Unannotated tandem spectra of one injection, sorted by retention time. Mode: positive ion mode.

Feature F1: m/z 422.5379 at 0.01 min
58.9607:4 98.9749:11 112.9889:12 130.9999:100 134.9937:5 149.0103:39 167.0212:8 331.9544:8 333.9467:4 353.9485:5 373.9577:5 393.9696:10 395.9703:4 413.9746:7

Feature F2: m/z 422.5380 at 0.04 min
98.9731:12 130.9996:100 149.0104:33 351.9509:5 393.9735:6 413.9762:12 415.9663:9

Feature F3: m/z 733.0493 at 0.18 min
115.0347:12 130.9994:19 149.0122:7 377.0126:9 582.0325:3 602.0256:4 622.0293:33 623.0301:7 644.0104:100 645.0196:11

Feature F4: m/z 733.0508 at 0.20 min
115.0342:16 130.9997:19 149.0093:10 167.0197:3 377.0157:20 602.0256:5 622.0311:35 623.0342:9 644.0095:100 645.0132:9

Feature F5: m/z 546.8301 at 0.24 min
80.9460:42 138.9031:51 164.9279:65 196.8635:86 198.8597:54 222.8831:30 244.8685:95 254.8230:70 256.8185:100 258.8143:25 280.8459:30 302.8274:82 304.8257:27 360.7873:22

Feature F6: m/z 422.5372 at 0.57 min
130.9998:100 149.0087:39 167.0199:12 228.9803:12 393.9720:11

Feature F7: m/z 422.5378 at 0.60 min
112.9875:15 130.9985:100 149.0082:34 167.0187:11

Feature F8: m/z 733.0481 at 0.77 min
115.0337:12 131.0003:10 149.0112:4 377.0173:8 602.0283:5 622.0297:30 623.0366:4 644.0101:100 645.0120:11

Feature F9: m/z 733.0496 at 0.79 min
115.0363:20 130.9985:16 149.0091:12 377.0130:18 602.0231:5 622.0263:38 623.0288:7 644.0103:100 645.0125:20 646.0129:4

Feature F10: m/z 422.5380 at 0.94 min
98.9747:5 112.9886:13 130.9992:100 149.0098:36 151.0044:5 247.9284:5 329.9527:5 331.9568:7 377.0151:5 393.9662:10 413.9784:5 415.9675:6

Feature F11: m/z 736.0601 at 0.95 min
115.0344:12 131.0012:9 149.0109:6 377.0148:13 622.0292:28 623.0298:5 644.0102:100 645.0153:12 646.0128:4

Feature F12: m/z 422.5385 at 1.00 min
98.9730:6 100.9894:5 112.9884:15 131.0000:100 149.0102:48 289.9448:5 377.0123:7 393.9694:8 413.9781:6 415.9721:9

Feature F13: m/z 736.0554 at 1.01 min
115.0349:5 130.9987:9 149.0099:6 377.0157:11 602.0267:4 622.0271:23 623.0283:4 644.0110:100 645.0163:18 646.0168:2

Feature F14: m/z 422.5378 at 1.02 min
58.9607:5 98.9746:13 112.9906:13 125.9884:4 130.9990:100 149.0095:37 167.0181:7 329.9534:5 331.9509:5 393.9710:11 413.9806:8 415.9709:8

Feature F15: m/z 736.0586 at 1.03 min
115.0347:9 130.9991:8 149.0109:5 377.0175:9 622.0321:20 623.0331:3 644.0097:100 645.0148:14 646.0105:2

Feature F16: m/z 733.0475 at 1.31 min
115.0341:10 130.9995:16 149.0107:6 338.9956:3 377.0168:16 602.0281:4 622.0308:36 623.0356:5 644.0116:100 645.0179:8

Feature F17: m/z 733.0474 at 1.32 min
115.0359:14 130.9992:24 149.0074:7 223.0471:3 377.0163:21 602.0286:5 622.0262:42 623.0319:6 644.0109:100 645.0132:12

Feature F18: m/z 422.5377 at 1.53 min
98.9729:19 112.9887:26 130.9991:100 132.0054:6 149.0106:61 151.0065:9 167.0205:10 329.9546:6 331.9529:7 332.9369:6 393.9647:6 413.9702:6

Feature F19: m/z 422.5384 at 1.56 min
82.9772:5 98.9732:7 100.9876:10 112.9901:10 116.9830:5 130.9988:100 149.0090:24 167.0212:11 223.0542:5 289.9456:5 329.9621:6 393.9695:12 413.9715:6 415.9688:8

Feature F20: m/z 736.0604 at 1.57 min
115.0344:11 130.9978:10 149.0102:6 377.0170:14 602.0227:4 622.0286:32 623.0383:5 644.0106:100 645.0119:12

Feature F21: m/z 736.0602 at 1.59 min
115.0348:21 131.0006:12 149.0091:8 151.0058:2 167.0197:3 377.0173:12 602.0193:5 622.0295:29 623.0317:9 644.0123:100 645.0160:16 646.0085:3

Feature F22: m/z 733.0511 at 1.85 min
115.0342:14 130.9989:14 149.0103:5 377.0128:14 602.0251:3 622.0284:31 623.0295:7 644.0095:100 645.0096:5

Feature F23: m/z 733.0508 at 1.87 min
115.0344:9 130.9998:6 149.0099:9 377.0179:16 602.0248:4 622.0267:27 623.0324:4 644.0109:100 645.0152:11

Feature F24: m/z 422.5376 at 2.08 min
82.9788:15 98.9729:10 112.9892:11 130.9989:100 149.0109:43 167.0212:10 289.9405:8 290.9214:6 311.9416:5 331.9549:7 351.9605:6 393.9720:14 413.9737:8 415.9862:7

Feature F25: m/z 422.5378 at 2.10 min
58.9611:6 98.9742:5 100.9869:4 112.9899:20 130.9998:100 149.0096:32 167.0199:10 289.9471:5 291.9386:5 329.9588:4 331.9521:11 349.9610:4 413.9740:5 415.9692:6

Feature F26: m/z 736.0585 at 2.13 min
115.0338:13 130.9991:13 149.0099:7 167.0220:2 377.0161:15 602.0244:3 622.0268:31 623.0295:3 644.0118:100 645.0113:9

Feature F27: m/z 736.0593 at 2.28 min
115.0339:13 130.9997:15 149.0112:7 377.0130:11 602.0166:7 622.0263:26 623.0201:5 644.0106:100 645.0105:11

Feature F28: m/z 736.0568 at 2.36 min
115.0345:11 131.0001:19 149.0101:11 377.0167:17 386.0226:4 602.0232:3 622.0287:33 623.0353:7 624.0161:2 640.9982:3 644.0115:100 645.0150:18 646.0128:2

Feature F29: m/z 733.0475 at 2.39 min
115.0352:11 130.9997:24 149.0112:10 376.7390:3 377.0161:28 602.0164:9 622.0301:45 623.0287:9 641.0035:8 644.0101:100 645.0169:14

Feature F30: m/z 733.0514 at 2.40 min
112.9885:4 115.0356:22 130.9988:27 149.0107:12 167.0206:5 377.0178:23 602.0242:8 622.0261:60 623.0305:11 644.0110:100 645.0126:12

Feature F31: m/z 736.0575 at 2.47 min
115.0343:24 130.9994:27 149.0087:18 377.0168:17 397.0294:4 602.0172:4 622.0302:53 623.0257:7 644.0098:100 645.0134:10

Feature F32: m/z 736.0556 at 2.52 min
115.0329:14 131.0001:16 149.0105:8 167.0172:3 377.0150:14 602.0235:5 622.0268:45 623.0347:4 644.0103:100 645.0112:11 646.0196:3

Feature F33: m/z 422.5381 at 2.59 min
58.9607:7 86.9737:6 98.9718:12 100.9888:5 112.9886:20 130.9995:100 132.0078:6 149.0099:41 151.0066:7 167.0222:8 269.9341:6 331.9527:5 351.9596:8 393.9692:15

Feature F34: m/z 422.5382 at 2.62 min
86.9730:4 98.9731:11 112.9897:20 130.9991:100 132.0036:7 149.0100:46 167.0198:11 269.9353:8 331.9541:5 351.9555:4 353.9542:4 393.9734:12 413.9732:6 415.9709:4

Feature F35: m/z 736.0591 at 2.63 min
115.0355:8 130.9994:19 149.0110:9 377.0175:16 602.0212:4 622.0266:36 623.0366:9 644.0106:100 645.0158:12 646.0123:5

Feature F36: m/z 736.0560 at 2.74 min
115.0343:11 130.9994:17 149.0077:7 377.0156:16 622.0318:36 623.0262:3 644.0107:100 645.0192:10 646.0173:3

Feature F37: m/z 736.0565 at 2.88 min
115.0340:11 130.9981:23 149.0112:14 167.0191:3 377.0174:20 386.0198:3 602.0236:6 622.0277:52 623.0323:8 644.0104:100 645.0080:12 646.0144:3

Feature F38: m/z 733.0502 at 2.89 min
112.9866:5 115.0303:5 130.9993:39 149.0101:19 167.0202:6 377.0175:24 602.0190:6 622.0272:78 623.0367:7 641.0026:4 644.0096:100 645.0081:13

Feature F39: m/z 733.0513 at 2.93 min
112.9854:4 115.0341:10 131.0004:19 149.0060:7 167.0229:3 377.0152:27 602.0233:6 603.0214:3 622.0291:58 623.0254:7 644.0127:100 645.0079:7

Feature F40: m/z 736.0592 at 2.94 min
115.0338:14 130.9997:20 149.0119:13 223.0471:3 377.0173:18 386.0195:3 602.0223:6 622.0247:42 623.0378:7 644.0106:100 645.0123:14

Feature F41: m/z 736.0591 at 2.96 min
115.0342:8 130.9987:24 149.0112:16 377.0148:16 602.0182:10 622.0287:45 623.0353:8 644.0081:100 645.0148:13

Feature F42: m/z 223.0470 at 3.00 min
90.0349:12 90.9029:6 105.0674:5 125.0155:6 130.0648:7 131.0000:21 147.0900:12 164.0501:27 165.0532:5 221.1089:100

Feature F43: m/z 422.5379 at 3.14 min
58.9613:4 98.9742:5 112.9898:9 130.9996:100 132.0012:5 149.0098:41 151.0074:5 167.0201:7 289.9388:4 313.9354:4 331.9494:6 393.9678:12 395.9656:6 415.9707:6

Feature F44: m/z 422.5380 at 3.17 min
58.9602:7 98.9737:10 112.9892:30 130.9994:100 132.0002:5 134.9897:6 149.0099:50 151.0072:6 167.0195:6 289.9421:7 331.9529:9 393.9695:12 413.9799:11 415.9729:7

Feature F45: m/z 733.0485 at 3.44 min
112.9883:4 115.0346:10 130.9989:24 149.0096:16 377.0147:20 386.0232:5 602.0237:5 622.0283:62 623.0325:6 644.0079:100 645.0165:8

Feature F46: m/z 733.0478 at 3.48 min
112.9910:4 115.0336:12 130.9997:28 149.0080:16 377.0155:26 602.0213:8 622.0273:56 623.0283:12 644.0111:100 645.0147:12

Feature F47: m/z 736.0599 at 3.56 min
115.0346:11 130.9995:25 149.0111:10 377.0169:19 602.0253:7 622.0306:50 623.0262:9 644.0115:100 645.0136:12

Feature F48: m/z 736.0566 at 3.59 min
115.0349:9 130.9996:21 149.0094:12 377.0141:16 602.0226:5 622.0293:49 623.0361:5 644.0106:100 645.0157:10 646.0211:4

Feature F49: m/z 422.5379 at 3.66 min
86.9729:5 98.9736:5 112.9876:13 130.9995:100 132.0055:6 149.0101:45 167.0209:5 309.9505:7 351.9553:5 373.9627:5 377.0158:7 395.9660:5 413.9764:8 415.9723:8

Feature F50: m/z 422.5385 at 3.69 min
82.9793:6 98.9750:13 100.9879:7 112.9886:14 130.9990:100 132.0021:5 149.0086:45 167.0206:5 245.9369:5 269.9345:7 274.9287:5 289.9385:5 331.9558:5 393.9691:10

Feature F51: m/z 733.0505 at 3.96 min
115.0346:17 130.9994:40 149.0110:18 377.0159:18 602.0182:8 622.0265:60 623.0247:8 644.0096:100 645.0111:10

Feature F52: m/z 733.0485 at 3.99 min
115.0355:10 130.9993:25 149.0114:15 167.0206:6 377.0182:25 602.0195:7 622.0286:59 623.0350:7 644.0108:100 645.0111:5

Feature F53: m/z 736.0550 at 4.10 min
115.0357:12 130.9997:22 149.0116:10 377.0150:21 602.0238:5 622.0297:45 623.0282:4 644.0093:100 645.0135:21 646.0182:4

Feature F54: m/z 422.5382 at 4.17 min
98.9737:6 112.9891:18 131.0000:100 132.0040:4 134.9921:4 149.0093:43 248.9713:4 289.9450:4 331.9509:6 371.9763:3 373.9579:4 393.9716:9 413.9738:6 415.9737:5

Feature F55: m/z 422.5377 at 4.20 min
82.9800:8 98.9710:10 112.9902:19 130.9998:100 149.0098:53 167.0216:8 289.9410:5 331.9518:7 351.9625:6 353.9582:5 393.9643:11 411.9753:4 413.9769:7 415.9752:8

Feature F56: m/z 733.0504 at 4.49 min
115.0337:11 130.9977:33 149.0097:17 377.0206:29 602.0170:9 622.0284:63 623.0303:13 643.9141:5 644.0092:100 645.0116:8

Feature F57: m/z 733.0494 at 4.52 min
115.0348:10 131.0006:32 149.0106:18 151.0054:6 377.0172:20 602.0204:6 622.0334:69 623.0304:9 644.0117:100 645.0198:18

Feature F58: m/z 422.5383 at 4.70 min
82.9781:5 98.9719:11 100.9896:5 112.9888:14 131.0004:100 134.9930:5 149.0092:39 151.0049:5 167.0222:7 311.9445:5 331.9517:9 353.9551:5 393.9712:9 415.9727:8

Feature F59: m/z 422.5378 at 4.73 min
98.9737:14 100.9914:4 112.9900:16 130.9997:100 149.0102:49 167.0186:9 223.0465:6 269.9356:5 289.9787:4 331.9544:9 373.9626:6 393.9711:11 413.9835:6 415.9719:9

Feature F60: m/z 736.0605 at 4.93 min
115.0344:8 131.0002:15 149.0105:6 377.0144:11 602.0226:7 622.0295:29 623.0389:4 644.0120:100 645.0247:11

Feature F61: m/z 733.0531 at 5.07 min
115.0352:7 130.9995:26 149.0095:13 377.0183:26 602.0176:8 622.0311:47 623.0261:13 644.0117:100 645.0087:10

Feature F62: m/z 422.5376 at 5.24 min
98.9752:6 100.9878:5 112.9902:18 116.9807:5 130.9989:100 132.0021:6 149.0117:40 167.0201:7 267.9397:4 297.9810:4 331.9524:6 351.9593:5 393.9707:12 413.9728:11

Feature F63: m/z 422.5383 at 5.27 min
98.9720:9 112.9897:12 130.9991:100 132.0015:6 149.0101:47 150.0126:7 151.0021:5 167.0147:6 289.9377:7 331.9566:9 353.9544:6 393.9688:12 413.9704:5 415.9719:5

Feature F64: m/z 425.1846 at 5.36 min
58.9617:6 82.9809:7 100.9899:10 112.9885:22 130.9990:100 149.0087:43 167.0190:11 308.9520:6 329.9544:7 351.9601:8 377.0126:9 393.9689:17 413.9756:11 415.9690:6

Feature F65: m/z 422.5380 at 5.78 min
98.9729:6 112.9893:25 130.9995:100 149.0106:57 167.0200:7 331.9512:10 351.9506:7 373.9615:7 393.9665:15 413.9785:6 415.9749:6

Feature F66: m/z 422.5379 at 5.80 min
58.9599:5 98.9730:8 100.9888:5 112.9881:19 130.9994:100 133.0030:5 149.0110:39 151.0093:7 167.0199:10 169.0175:4 331.9500:10 351.9587:5 393.9661:16 415.9731:5

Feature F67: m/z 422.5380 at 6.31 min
58.9610:7 98.9731:9 100.9910:5 112.9873:10 130.9995:100 131.9985:8 149.0091:41 167.0189:7 393.9720:7 413.9777:7 415.9768:6

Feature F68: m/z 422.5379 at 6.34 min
98.9750:8 112.9896:24 130.9990:100 132.0032:8 149.0094:44 167.0192:9 331.9487:8 351.9534:6 373.9770:6 393.9712:10 395.9608:6

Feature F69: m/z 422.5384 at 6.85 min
98.9745:14 112.9891:16 131.0003:100 132.0048:7 149.0108:48 321.1451:10 331.9510:9 393.9668:9

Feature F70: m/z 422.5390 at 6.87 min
58.9613:8 98.9725:13 100.9902:9 112.9890:18 130.9997:100 132.0039:8 149.0106:42 167.0205:8 291.9356:8 331.9537:11 373.9733:10 393.9683:15 413.9752:13 415.9686:8

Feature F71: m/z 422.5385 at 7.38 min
100.9879:13 112.9898:21 130.9988:100 149.0100:62 166.9761:13 393.9703:11 415.9595:12

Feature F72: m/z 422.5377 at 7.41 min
130.9998:100 149.0096:40 288.4824:13 376.5133:26 393.9687:18

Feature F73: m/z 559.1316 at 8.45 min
225.0580:5 559.1298:100

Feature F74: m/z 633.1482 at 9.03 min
74.0458:5 149.0427:6 223.0640:11 225.0596:8 268.9948:6 287.0081:6 299.0610:7 301.0628:6 355.0701:10 356.0690:9 357.0636:24 372.0982:6 633.1485:100

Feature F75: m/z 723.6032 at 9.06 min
723.4656:1 723.6024:100

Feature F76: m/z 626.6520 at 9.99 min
190.8985:14 284.8097:4 333.9559:3 351.9612:5 394.9742:5 457.9850:5 477.0029:4 477.9949:4 541.0131:13 542.0120:10 559.0182:4 623.0315:100 624.0343:57 625.0344:8

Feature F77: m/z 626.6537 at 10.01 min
190.8998:19 394.9741:6 476.9898:4 477.9886:4 478.9891:4 540.0036:7 541.0091:12 542.0058:6 559.0249:4 560.0197:6 623.0328:100 624.0317:62 625.0379:8

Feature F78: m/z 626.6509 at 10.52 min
190.8996:37 284.8151:5 331.9541:9 415.9781:6 476.9969:8 477.9861:6 541.0107:12 542.0101:7 559.0238:6 623.0324:100 624.0336:93 625.0375:5

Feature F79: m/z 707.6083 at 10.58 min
190.9018:10 705.5912:10 707.6088:100

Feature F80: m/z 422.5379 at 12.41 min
98.9722:9 130.9999:100 149.0087:46 167.0202:11 247.9299:9 291.9401:10 328.9950:10 331.9528:18 373.9617:10 393.9663:10

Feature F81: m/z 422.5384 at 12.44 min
98.9734:23 112.9896:29 116.9857:13 130.9988:100 149.0107:45 151.0024:10 164.9827:8 291.9323:9 393.9797:12 413.9694:13

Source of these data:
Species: Mus musculus
Acquired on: maXis
Study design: Untargeted LC-MS/MS metabolomics of mouse samples in a study of e-cigarette vapor exposure.
Method: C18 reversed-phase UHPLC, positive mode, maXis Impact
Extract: methanol
Project: SEED - - E-cig
